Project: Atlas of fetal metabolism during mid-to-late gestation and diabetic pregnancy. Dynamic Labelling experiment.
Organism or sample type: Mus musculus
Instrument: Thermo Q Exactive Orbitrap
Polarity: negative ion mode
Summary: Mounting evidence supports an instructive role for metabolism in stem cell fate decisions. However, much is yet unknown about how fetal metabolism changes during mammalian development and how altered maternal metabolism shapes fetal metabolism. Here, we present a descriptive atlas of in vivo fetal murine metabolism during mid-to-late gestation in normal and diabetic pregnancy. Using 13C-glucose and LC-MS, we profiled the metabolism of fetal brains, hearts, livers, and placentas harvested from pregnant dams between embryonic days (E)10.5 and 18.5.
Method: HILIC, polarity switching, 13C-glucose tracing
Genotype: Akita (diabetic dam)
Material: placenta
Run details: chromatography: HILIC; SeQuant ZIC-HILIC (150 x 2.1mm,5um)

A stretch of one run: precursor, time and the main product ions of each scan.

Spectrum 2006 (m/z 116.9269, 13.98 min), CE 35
116.927 (1.00); 99.924 (0.21); 73.028 (0.04); 60.992 (0.01); 90.008 (0.01); 76.969 (0.01)

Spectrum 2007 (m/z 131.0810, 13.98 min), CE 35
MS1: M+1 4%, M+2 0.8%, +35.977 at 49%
131.081 (1.00); 87.044 (0.08); 89.013 (0.06); 73.105 (0.03); 68.929 (0.03); 50.995 (0.03); 119.154 (0.03); 51.053 (0.03)

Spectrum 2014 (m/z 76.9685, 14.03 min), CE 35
76.968 (1.00); 59.966 (0.01); 58.970 (0.01)

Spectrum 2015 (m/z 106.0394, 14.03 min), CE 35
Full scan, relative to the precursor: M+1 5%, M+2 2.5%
106.040 (1.00); 65.013 (0.13); 64.018 (0.09); 59.911 (0.02); 79.028 (0.02)

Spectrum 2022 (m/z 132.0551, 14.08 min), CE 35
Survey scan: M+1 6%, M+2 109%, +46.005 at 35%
115.919 (1.00); 115.002 (0.17); 91.028 (0.16); 95.963 (0.06)

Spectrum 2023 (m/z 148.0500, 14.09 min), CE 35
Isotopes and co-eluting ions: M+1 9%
79.956 (1.00); 139.081 (0.94); 75.263 (0.81); 141.635 (0.79); 107.756 (0.77)

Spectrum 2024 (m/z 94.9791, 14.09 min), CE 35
76.968 (1.00); 94.979 (0.42)

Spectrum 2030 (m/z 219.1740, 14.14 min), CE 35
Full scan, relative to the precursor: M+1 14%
219.174 (1.00); 146.839 (0.01); 103.925 (0.01)

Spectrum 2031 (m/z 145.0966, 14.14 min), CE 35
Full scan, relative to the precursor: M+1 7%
145.097 (1.00); 118.039 (0.09); 56.994 (0.09); 101.059 (0.06); 83.049 (0.04); 100.984 (0.03); 111.848 (0.03); 124.979 (0.02);
56.997 (0.02)

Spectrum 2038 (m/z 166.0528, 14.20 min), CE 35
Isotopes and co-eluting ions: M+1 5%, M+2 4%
166.053 (1.00); 79.956 (0.36); 80.964 (0.03)

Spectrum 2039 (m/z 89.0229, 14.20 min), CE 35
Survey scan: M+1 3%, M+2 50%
89.023 (1.00); 73.010 (0.04); 61.075 (0.03)

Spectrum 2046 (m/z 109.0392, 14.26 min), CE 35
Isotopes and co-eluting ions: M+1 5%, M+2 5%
98.907 (1.00); 91.186 (0.99); 75.208 (0.96); 106.838 (0.95); 63.464 (0.89); 58.006 (0.83); 56.474 (0.80)

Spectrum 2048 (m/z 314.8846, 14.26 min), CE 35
296.874 (1.00); 314.884 (0.91); 274.893 (0.11); 148.509 (0.05); 262.490 (0.05); 231.510 (0.05); 232.553 (0.05); 91.184 (0.05);
116.522 (0.04)

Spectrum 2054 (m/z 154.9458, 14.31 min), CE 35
154.946 (1.00); 76.969 (0.01); 136.947 (0.01); 136.935 (0.01)

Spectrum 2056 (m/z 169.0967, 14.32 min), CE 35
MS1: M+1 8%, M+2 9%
169.097 (1.00); 71.012 (0.07); 125.095 (0.05)

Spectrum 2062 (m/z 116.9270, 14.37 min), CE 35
116.927 (1.00); 99.924 (0.21); 73.028 (0.03); 60.992 (0.01); 72.968 (0.01)

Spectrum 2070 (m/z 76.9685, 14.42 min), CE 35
76.969 (1.00); 58.970 (0.01)

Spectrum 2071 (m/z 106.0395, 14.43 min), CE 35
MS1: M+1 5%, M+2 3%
106.040 (1.00); 65.013 (0.12); 64.018 (0.11)

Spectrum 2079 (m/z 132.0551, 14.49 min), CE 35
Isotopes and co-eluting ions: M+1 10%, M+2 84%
115.919 (1.00); 115.002 (0.27); 106.039 (0.20); 71.012 (0.14); 65.013 (0.09); 98.918 (0.08)

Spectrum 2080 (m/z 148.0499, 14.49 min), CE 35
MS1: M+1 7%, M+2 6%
122.035 (1.00); 56.921 (0.83); 91.366 (0.76); 65.226 (0.71); 62.019 (0.69)

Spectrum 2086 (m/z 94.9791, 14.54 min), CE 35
76.968 (1.00); 94.979 (0.44)

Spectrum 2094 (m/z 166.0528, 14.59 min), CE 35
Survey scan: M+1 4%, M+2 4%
166.053 (1.00); 79.956 (0.37); 80.964 (0.03)

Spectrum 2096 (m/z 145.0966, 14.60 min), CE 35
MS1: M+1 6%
145.097 (1.00); 118.040 (0.17); 56.994 (0.09); 101.059 (0.09); 83.049 (0.05); 61.058 (0.02)

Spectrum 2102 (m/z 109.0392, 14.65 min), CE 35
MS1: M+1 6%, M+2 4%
63.370 (1.00); 98.227 (0.90); 62.538 (0.87); 63.488 (0.82); 51.687 (0.77)

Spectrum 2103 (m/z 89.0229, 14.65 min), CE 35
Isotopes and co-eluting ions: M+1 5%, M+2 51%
89.023 (1.00); 73.010 (0.05); 63.824 (0.05)

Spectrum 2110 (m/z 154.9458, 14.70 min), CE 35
154.946 (1.00); 76.968 (0.01)

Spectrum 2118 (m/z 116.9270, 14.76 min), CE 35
116.927 (1.00); 99.924 (0.20); 73.028 (0.04); 60.992 (0.01); 90.008 (0.01)

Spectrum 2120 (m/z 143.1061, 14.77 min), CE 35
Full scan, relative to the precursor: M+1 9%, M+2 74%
143.106 (1.00); 99.044 (0.10)

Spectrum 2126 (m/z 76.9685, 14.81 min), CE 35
76.968 (1.00); 58.970 (0.01); 59.966 (0.01)

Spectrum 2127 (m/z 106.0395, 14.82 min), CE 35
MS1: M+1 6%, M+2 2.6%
106.039 (1.00); 64.018 (0.09); 65.013 (0.09)

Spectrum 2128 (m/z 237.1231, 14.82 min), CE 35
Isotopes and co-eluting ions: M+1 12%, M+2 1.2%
237.123 (1.00); 193.134 (0.16)

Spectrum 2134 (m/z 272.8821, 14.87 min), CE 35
116.927 (1.00); 272.883 (0.07); 254.922 (0.04); 254.870 (0.04); 104.888 (0.02); 202.875 (0.02); 69.071 (0.02)

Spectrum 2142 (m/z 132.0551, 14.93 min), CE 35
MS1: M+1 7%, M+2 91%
115.919 (1.00); 91.029 (0.13); 106.040 (0.11); 115.002 (0.10); 95.965 (0.08); 99.924 (0.07); 78.093 (0.06); 56.048 (0.06)

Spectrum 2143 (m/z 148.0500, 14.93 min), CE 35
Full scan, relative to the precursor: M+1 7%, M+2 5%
122.034 (1.00); 110.290 (0.94); 119.238 (0.94); 118.936 (0.84); 67.218 (0.82); 51.099 (0.73)

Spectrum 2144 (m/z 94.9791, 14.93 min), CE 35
76.968 (1.00); 94.979 (0.43)

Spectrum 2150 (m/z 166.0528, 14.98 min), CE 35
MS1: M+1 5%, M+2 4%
166.053 (1.00); 79.956 (0.36); 80.964 (0.03)

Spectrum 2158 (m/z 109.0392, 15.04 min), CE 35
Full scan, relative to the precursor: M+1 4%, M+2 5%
84.841 (1.00); 91.187 (0.94); 100.729 (0.94); 55.824 (0.81); 83.601 (0.76)

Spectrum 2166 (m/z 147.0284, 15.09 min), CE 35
147.028 (1.00); 87.007 (0.69); 105.044 (0.56); 85.028 (0.52)

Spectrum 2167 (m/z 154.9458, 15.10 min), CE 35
154.946 (1.00); 76.969 (0.01); 136.948 (0.01); 136.936 (0.01)

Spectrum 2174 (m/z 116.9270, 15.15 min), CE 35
116.927 (1.00); 99.924 (0.21); 73.028 (0.02); 60.992 (0.01)

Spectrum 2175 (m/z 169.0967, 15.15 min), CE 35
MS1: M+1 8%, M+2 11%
169.097 (1.00); 71.012 (0.08); 125.096 (0.06); 104.976 (0.03)

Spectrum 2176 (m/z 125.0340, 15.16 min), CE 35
125.034 (1.00); 79.956 (0.37); 50.941 (0.31)

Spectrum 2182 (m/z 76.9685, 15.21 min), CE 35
76.968 (1.00); 58.970 (0.01)

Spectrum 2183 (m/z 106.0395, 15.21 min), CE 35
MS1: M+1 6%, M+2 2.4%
106.039 (1.00); 65.013 (0.15); 64.018 (0.07); 78.075 (0.02); 61.068 (0.01); 52.992 (0.01)

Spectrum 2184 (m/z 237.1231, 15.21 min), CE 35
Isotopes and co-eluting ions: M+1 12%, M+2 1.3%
237.123 (1.00); 193.133 (0.14); 166.053 (0.03); 215.871 (0.02)

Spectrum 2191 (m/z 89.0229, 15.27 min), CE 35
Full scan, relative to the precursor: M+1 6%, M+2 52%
89.023 (1.00); 73.010 (0.06); 60.902 (0.04)

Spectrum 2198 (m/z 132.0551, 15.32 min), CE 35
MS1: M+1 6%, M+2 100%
115.919 (1.00); 115.002 (0.17); 106.040 (0.13); 65.013 (0.11); 71.013 (0.10)

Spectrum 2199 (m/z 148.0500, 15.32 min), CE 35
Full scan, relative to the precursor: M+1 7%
139.403 (1.00); 76.215 (0.99); 115.633 (0.85); 67.497 (0.83); 53.756 (0.79); 53.372 (0.74)

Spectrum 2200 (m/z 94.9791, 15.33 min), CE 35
76.968 (1.00); 94.979 (0.44)

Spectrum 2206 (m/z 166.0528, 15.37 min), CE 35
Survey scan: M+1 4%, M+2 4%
166.053 (1.00); 79.956 (0.36); 80.964 (0.03)

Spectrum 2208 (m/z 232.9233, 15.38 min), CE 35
214.910 (1.00); 232.923 (0.71); 214.928 (0.15)

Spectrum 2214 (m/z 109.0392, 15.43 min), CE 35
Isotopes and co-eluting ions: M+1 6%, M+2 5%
68.013 (1.00); 75.132 (0.69); 86.336 (0.63); 63.340 (0.61); 69.033 (0.60)

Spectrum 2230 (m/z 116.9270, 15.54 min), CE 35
116.927 (1.00); 99.924 (0.19); 73.028 (0.03); 60.992 (0.01)

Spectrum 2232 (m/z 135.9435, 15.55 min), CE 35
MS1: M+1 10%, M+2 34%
109.940 (1.00); 135.943 (0.71); 118.039 (0.04)

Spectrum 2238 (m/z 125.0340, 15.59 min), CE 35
125.034 (1.00); 94.979 (0.30); 121.834 (0.25); 63.029 (0.25)

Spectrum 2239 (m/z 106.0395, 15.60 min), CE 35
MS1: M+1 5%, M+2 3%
106.040 (1.00); 65.013 (0.12); 64.018 (0.08); 72.037 (0.02); 68.926 (0.01); 67.015 (0.01); 59.906 (0.01)

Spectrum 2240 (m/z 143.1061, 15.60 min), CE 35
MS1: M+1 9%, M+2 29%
143.106 (1.00); 99.044 (0.10); 70.931 (0.04); 114.068 (0.04); 58.001 (0.03)

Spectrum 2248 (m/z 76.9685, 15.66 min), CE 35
76.969 (1.00); 58.970 (0.01); 59.966 (0.01)

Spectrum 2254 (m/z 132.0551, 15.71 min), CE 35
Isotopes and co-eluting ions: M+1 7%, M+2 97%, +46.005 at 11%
115.919 (1.00); 115.002 (0.23); 106.040 (0.17); 65.013 (0.11); 68.994 (0.08); 91.029 (0.07)

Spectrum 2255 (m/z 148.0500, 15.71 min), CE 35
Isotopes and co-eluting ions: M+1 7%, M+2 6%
105.012 (1.00); 121.720 (0.98); 126.171 (0.96)

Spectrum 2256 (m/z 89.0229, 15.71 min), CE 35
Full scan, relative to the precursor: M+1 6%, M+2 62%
89.023 (1.00); 75.069 (0.05); 53.901 (0.04)

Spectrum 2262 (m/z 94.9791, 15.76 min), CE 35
76.968 (1.00); 94.979 (0.44)

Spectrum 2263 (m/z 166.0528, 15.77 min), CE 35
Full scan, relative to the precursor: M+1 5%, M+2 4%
166.053 (1.00); 79.956 (0.36); 80.964 (0.03)

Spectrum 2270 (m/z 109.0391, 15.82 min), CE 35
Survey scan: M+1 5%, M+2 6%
68.013 (1.00); 91.184 (0.89); 67.538 (0.69); 80.563 (0.58); 79.344 (0.54); 69.227 (0.54); 63.584 (0.54); 83.763 (0.54);
63.430 (0.52); 64.709 (0.51); 51.723 (0.46)

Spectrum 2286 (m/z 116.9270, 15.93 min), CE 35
116.927 (1.00); 99.924 (0.20); 73.028 (0.03); 60.992 (0.02); 99.007 (0.01); 90.008 (0.01)

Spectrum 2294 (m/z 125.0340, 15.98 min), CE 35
125.034 (1.00); 94.980 (0.30); 97.018 (0.26); 92.042 (0.24); 91.009 (0.22)

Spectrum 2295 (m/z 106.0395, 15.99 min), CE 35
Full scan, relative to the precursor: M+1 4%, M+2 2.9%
106.039 (1.00); 65.013 (0.15); 64.018 (0.09); 79.028 (0.02)

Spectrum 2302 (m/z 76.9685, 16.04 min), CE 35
76.969 (1.00); 58.970 (0.01); 59.966 (0.01)

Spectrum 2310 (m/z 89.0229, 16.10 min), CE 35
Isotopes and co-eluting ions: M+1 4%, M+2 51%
89.023 (1.00); 60.940 (0.05); 63.060 (0.04); 63.994 (0.04); 53.906 (0.04)

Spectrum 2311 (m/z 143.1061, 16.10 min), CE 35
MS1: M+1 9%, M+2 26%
143.106 (1.00); 125.059 (0.05); 99.044 (0.04); 83.086 (0.04); 57.908 (0.03); 90.914 (0.03); 79.099 (0.03)

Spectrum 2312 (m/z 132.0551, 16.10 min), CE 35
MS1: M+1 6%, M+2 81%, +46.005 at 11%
115.919 (1.00); 65.013 (0.20); 115.002 (0.15); 91.029 (0.15); 106.040 (0.13); 105.043 (0.11); 59.951 (0.10)

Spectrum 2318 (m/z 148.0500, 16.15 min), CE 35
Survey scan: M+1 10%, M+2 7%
122.034 (1.00); 87.903 (0.90); 65.884 (0.85); 52.968 (0.82); 56.974 (0.71)

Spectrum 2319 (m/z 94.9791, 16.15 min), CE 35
76.968 (1.00); 94.979 (0.43)

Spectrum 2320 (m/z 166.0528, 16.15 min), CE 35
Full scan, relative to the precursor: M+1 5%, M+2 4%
166.053 (1.00); 79.956 (0.34); 80.964 (0.03)

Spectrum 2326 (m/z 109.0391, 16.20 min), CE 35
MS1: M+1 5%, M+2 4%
68.012 (1.00); 66.589 (0.88); 104.695 (0.84); 91.187 (0.80); 70.702 (0.76); 64.007 (0.74); 55.192 (0.67)

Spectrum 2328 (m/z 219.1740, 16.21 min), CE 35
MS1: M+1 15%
219.174 (1.00); 51.965 (0.01)

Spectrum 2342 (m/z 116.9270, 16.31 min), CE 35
116.927 (1.00); 99.924 (0.20); 73.028 (0.03); 60.992 (0.01); 90.008 (0.01)

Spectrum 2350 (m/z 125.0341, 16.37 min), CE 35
125.034 (1.00); 91.047 (0.25)

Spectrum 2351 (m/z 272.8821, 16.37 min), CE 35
116.927 (1.00); 272.884 (0.05); 254.917 (0.04); 254.872 (0.03); 147.144 (0.03); 94.040 (0.03)

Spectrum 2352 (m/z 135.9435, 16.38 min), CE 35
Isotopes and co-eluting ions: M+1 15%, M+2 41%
109.940 (1.00); 135.943 (0.74); 94.039 (0.06); 96.031 (0.05); 109.039 (0.04)

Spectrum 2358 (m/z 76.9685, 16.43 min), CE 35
76.968 (1.00); 58.970 (0.01); 59.966 (0.01)

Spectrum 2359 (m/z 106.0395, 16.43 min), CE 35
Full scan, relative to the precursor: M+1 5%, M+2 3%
106.039 (1.00); 65.013 (0.15); 64.018 (0.10); 68.934 (0.01); 67.900 (0.01)

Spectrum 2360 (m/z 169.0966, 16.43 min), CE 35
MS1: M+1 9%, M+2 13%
169.097 (1.00); 125.096 (0.06); 60.008 (0.04); 63.060 (0.03); 98.082 (0.03)

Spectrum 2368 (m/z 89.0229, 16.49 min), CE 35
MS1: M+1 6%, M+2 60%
89.023 (1.00); 60.186 (0.06); 77.573 (0.06); 59.102 (0.05)

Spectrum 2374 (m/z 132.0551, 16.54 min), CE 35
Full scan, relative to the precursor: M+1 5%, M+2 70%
115.919 (1.00); 115.002 (0.28); 106.039 (0.27); 91.029 (0.22); 65.013 (0.22); 71.012 (0.12); 93.069 (0.11)

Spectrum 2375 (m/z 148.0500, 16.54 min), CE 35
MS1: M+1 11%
74.758 (1.00); 91.187 (0.93); 91.161 (0.87)

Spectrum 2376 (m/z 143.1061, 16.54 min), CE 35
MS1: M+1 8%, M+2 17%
143.106 (1.00); 99.044 (0.06); 99.069 (0.03)

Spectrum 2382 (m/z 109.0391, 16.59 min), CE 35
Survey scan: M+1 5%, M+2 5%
68.012 (1.00); 83.002 (0.58); 52.707 (0.57); 61.600 (0.55); 51.822 (0.52)

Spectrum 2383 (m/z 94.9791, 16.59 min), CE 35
76.968 (1.00); 94.979 (0.45)

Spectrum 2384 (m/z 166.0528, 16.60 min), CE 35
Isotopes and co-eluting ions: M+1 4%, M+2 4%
166.053 (1.00); 79.956 (0.35); 80.964 (0.03)

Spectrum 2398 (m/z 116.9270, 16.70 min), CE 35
116.927 (1.00); 99.924 (0.21); 73.028 (0.03); 60.992 (0.01)
